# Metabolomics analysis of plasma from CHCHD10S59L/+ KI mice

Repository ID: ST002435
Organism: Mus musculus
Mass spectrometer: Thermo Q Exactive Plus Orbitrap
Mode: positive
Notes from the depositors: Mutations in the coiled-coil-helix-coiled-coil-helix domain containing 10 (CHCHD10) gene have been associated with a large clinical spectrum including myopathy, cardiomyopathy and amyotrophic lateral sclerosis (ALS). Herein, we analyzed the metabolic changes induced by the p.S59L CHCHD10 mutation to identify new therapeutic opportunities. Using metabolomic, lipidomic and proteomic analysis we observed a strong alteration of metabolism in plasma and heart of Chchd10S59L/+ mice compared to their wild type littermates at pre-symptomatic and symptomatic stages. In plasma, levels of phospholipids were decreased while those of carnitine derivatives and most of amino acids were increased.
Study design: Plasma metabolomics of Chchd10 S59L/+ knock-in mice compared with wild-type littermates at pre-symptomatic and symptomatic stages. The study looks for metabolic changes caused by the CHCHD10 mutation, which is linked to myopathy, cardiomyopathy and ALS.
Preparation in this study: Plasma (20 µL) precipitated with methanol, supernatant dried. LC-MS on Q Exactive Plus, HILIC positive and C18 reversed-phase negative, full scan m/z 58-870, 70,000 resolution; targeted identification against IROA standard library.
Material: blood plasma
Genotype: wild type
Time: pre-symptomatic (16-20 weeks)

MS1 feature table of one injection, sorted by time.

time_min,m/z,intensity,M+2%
15.85,250.940,5.1e5,-
15.87,302.021,2.3e6,-
15.87,676.049,1.1e6,-
15.87,349.019,1.1e6,-
15.87,104.108,1.0e6,-
15.87,344.015,9.9e5,-
15.87,71.953,8.6e5,-
15.87,638.102,8.5e5,-
15.87,342.016,7.8e5,-
15.87,162.113,4.8e5,-
15.87,86.061,9.0e5,-
15.88,692.900,7.9e5,-
15.89,102.055,3.0e6,-
15.90,154.005,1.3e6,-
15.90,692.399,9.3e5,-
15.93,126.103,6.9e5,-
15.93,109.077,5.1e5,-
15.93,102.056,2.8e6,-
15.93,106.087,1.6e6,-
15.93,129.980,5.4e5,-
15.94,72.082,1.2e6,-
15.94,88.040,6.8e5,-
15.94,292.965,6.4e5,-
15.94,149.024,4.9e5,-
15.94,86.061,8.7e5,-
15.94,60.045,4.7e5,-
15.95,258.111,6.6e5,-
15.96,72.082,1.4e6,-
15.96,88.076,1.0e6,-
15.97,88.040,6.2e5,-
15.97,106.087,1.3e6,-
15.99,104.108,1.4e6,-
16.00,103.124,6.9e5,-
16.00,88.040,5.9e5,-
16.01,132.066,3.3e6,-
16.01,61.041,6.7e5,-
16.01,148.116,6.7e5,-
16.02,106.087,1.2e6,-
16.04,61.041,7.0e5,-
16.04,102.056,2.1e6,-
16.04,88.076,1.2e6,-
16.04,302.726,7.7e5,-
16.05,72.082,2.0e6,-
16.05,112.979,1.1e6,-
16.05,604.445,6.4e5,-
16.06,132.066,2.2e6,-
16.06,74.097,6.5e5,-
16.06,414.154,5.5e5,-
16.07,276.156,1.5e6,-
16.08,129.066,5.5e5,-
16.09,162.113,5.8e5,-
16.09,61.041,5.9e5,-
16.11,61.041,5.8e5,-
16.12,286.104,2.3e6,-
16.12,227.114,8.0e5,-
16.12,74.097,7.3e5,-
16.13,61.041,6.1e5,-
16.14,132.066,1.1e6,-
16.16,132.066,7.9e5,-
16.17,132.066,8.6e5,-
16.18,61.041,5.9e5,-
16.20,162.113,5.2e5,-
16.21,477.345,6.9e5,-
16.21,132.066,8.5e5,-
16.21,74.097,6.9e5,-
16.22,74.061,5.4e5,-
16.25,61.041,5.8e5,-
16.26,74.097,7.3e5,-
16.27,132.066,7.9e5,-
16.29,132.066,7.5e5,-
16.32,88.076,1.4e6,-
16.32,112.076,5.7e5,-
16.33,106.087,1.3e6,-
16.33,83.061,1.2e6,-
16.34,100.076,5.4e5,-
16.35,60.045,6.2e5,-
16.37,171.150,1.0e6,-
16.39,114.092,6.5e5,-
16.39,144.066,1.2e6,-
16.41,83.061,1.1e6,-
16.41,86.097,5.5e5,-
16.41,122.097,1.9e6,-
16.42,125.000,1.7e6,-
16.42,98.985,7.5e5,-
16.42,74.061,6.3e5,-
16.42,151.116,4.9e5,-
16.43,603.114,9.2e5,-
16.43,58.066,7.0e5,-
16.43,277.084,6.1e5,-
16.43,342.063,4.9e5,-
16.43,572.185,4.6e5,-
16.44,280.093,3.2e6,-
16.44,296.067,1.7e6,9
16.44,463.329,1.0e6,-
16.44,184.074,2.4e6,-
16.44,125.000,1.8e6,-
16.44,98.985,8.9e5,-
16.45,58.066,5.7e5,-
16.45,84.960,5.3e5,-
16.45,119.090,5.2e5,-
16.46,74.097,7.7e5,-
16.47,177.124,6.5e5,-
16.48,336.088,1.6e6,-
16.48,83.061,1.1e6,-
16.49,61.041,6.5e5,-
16.49,158.154,5.7e5,-
16.49,147.113,2.0e6,-
16.53,112.076,5.2e5,-
16.54,102.056,6.6e5,-
16.55,132.066,6.2e5,-
16.55,61.041,6.2e5,-
16.56,74.061,5.7e5,-
16.56,112.076,5.4e5,-
16.57,242.079,1.3e6,-
16.57,74.097,7.3e5,-
16.57,95.061,5.5e5,-
16.59,132.066,6.2e5,-
16.60,61.041,5.4e5,-
16.61,187.072,9.3e5,-
16.62,400.138,8.7e5,-
16.62,61.041,6.0e5,-
16.62,102.056,7.3e5,-
16.62,205.119,4.6e5,-
16.63,132.066,6.3e5,-
16.63,114.092,5.3e5,-
16.64,60.045,5.4e5,-
16.64,132.066,6.3e5,-
16.66,102.056,7.0e5,-
16.68,112.076,5.2e5,-
16.68,316.084,8.8e5,-
16.70,189.087,1.1e6,-
16.71,125.987,8.4e5,-
16.72,132.066,6.0e5,-
16.74,161.129,1.4e6,-
16.74,102.056,6.6e5,-
16.76,331.055,1.3e6,-
16.77,363.664,6.1e5,-
16.78,74.061,5.3e5,-
16.79,83.061,1.2e6,-
16.79,102.056,7.2e5,-
16.79,61.041,6.2e5,-
16.79,112.076,5.1e5,-
16.81,132.066,6.6e5,-
16.82,112.076,5.2e5,-
16.85,61.041,5.6e5,-
16.87,102.056,6.2e5,-
16.87,365.175,5.0e5,-
16.89,386.122,5.4e5,-
16.90,112.076,5.4e5,-
16.91,102.056,6.3e5,-
16.91,74.061,5.5e5,-
16.93,125.987,7.2e5,-
16.94,104.108,9.6e5,-
16.94,119.090,4.7e5,-
16.95,156.150,6.4e5,-
16.95,112.076,5.3e5,-
16.99,132.066,6.4e5,-
16.99,102.056,5.8e5,-
17.00,112.076,5.6e5,-
17.05,102.056,5.3e5,-
17.05,61.041,5.9e5,-
17.06,83.061,1.2e6,-
17.07,262.051,6.1e5,-
17.07,306.167,4.8e5,-
17.08,114.092,5.1e5,-
17.09,102.056,5.6e5,-
17.12,74.061,4.8e5,-
17.13,114.092,5.0e5,-
17.14,132.066,5.2e5,-
17.15,102.056,5.9e5,-
17.15,242.114,4.8e5,-
17.16,61.041,6.1e5,-
17.17,237.160,6.2e5,-
17.17,132.066,4.8e5,-
17.18,258.111,2.2e6,-
17.19,336.659,8.2e5,-
17.23,356.656,5.3e5,-
17.23,74.061,4.8e5,-
17.25,132.066,5.7e5,-
17.26,363.664,7.9e5,-
17.27,114.092,4.8e5,-
17.31,60.045,4.9e5,-
17.32,114.092,5.4e5,-
17.32,112.076,5.3e5,-
17.33,86.061,6.0e5,-
17.33,102.056,5.8e5,-
17.36,132.066,5.6e5,-
17.38,74.061,5.0e5,-
17.40,114.092,4.6e5,-
17.40,112.076,5.1e5,-
17.41,350.157,1.8e6,-
17.42,61.041,5.9e5,-
17.45,74.061,4.9e5,-
17.45,114.092,4.9e5,-
17.46,102.056,9.0e5,-
17.46,132.066,6.1e5,-
17.48,60.045,4.7e5,-
17.48,242.114,8.2e5,-
17.49,258.111,3.1e6,-
17.49,129.066,7.9e5,-
